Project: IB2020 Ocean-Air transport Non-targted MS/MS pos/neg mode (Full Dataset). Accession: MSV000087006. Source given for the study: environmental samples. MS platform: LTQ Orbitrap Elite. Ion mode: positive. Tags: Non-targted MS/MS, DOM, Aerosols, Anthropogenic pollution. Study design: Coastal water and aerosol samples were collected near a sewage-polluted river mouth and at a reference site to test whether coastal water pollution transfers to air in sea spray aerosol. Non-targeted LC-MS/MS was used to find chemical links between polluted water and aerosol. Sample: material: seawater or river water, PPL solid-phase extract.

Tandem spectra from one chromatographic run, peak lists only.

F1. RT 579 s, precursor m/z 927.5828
{"ms2": {"927.810": 4.2, "927.737": 4.2, "927.580": 100.0}}

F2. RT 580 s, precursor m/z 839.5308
{"ms2": {"839.728": 3.4, "839.663": 4.4, "839.529": 100.0}}

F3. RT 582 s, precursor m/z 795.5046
{"ms2": {"795.630": 2.8, "795.502": 100.0}}

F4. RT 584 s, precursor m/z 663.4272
{"ms2": {"663.425": 100.0}}

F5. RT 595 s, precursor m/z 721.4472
{"ms2": {"721.468": 100.0, "720.487": 10.4}}

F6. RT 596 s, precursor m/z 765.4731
{"ms2": {"627.959": 21.8, "511.287": 22.1, "439.957": 21.6, "256.715": 24.0, "213.049": 22.2, "169.024": 88.7, "149.985": 21.8, "124.999": 100.0, "89.059": 35.5, "85.959": 22.2}}

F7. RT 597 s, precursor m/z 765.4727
{"ms2": {"630.691": 40.4, "503.998": 62.3, "261.155": 42.4, "257.079": 45.1, "256.907": 42.9, "208.914": 44.4, "169.026": 74.4, "125.000": 100.0, "89.059": 75.6, "62.027": 39.1}}

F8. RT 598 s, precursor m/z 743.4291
{"ms2": {"743.425": 100.0, "725.414": 10.1, "664.464": 57.4, "663.460": 72.6, "616.406": 14.0, "601.424": 12.1, "544.216": 17.6, "543.214": 44.8, "455.162": 12.3, "367.110": 10.8}}

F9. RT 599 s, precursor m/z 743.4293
{"ms2": {"743.423": 100.0, "663.462": 65.2, "601.424": 11.5, "600.088": 7.4, "543.218": 24.1, "462.892": 6.0, "328.663": 5.4, "323.084": 5.9, "167.042": 5.3, "132.997": 5.3}}

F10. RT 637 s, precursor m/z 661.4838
{"ms2": {"661.482": 100.0}}

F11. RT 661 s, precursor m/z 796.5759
{"ms2": {"497.376": 3.2, "299.256": 21.2, "283.261": 13.9, "243.157": 3.0, "227.199": 12.0, "199.132": 100.0, "183.137": 4.5, "171.100": 5.6, "109.101": 2.6, "99.080": 3.2}}

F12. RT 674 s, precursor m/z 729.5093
{"ms2": {"729.508": 100.0, "227.199": 1.0}}
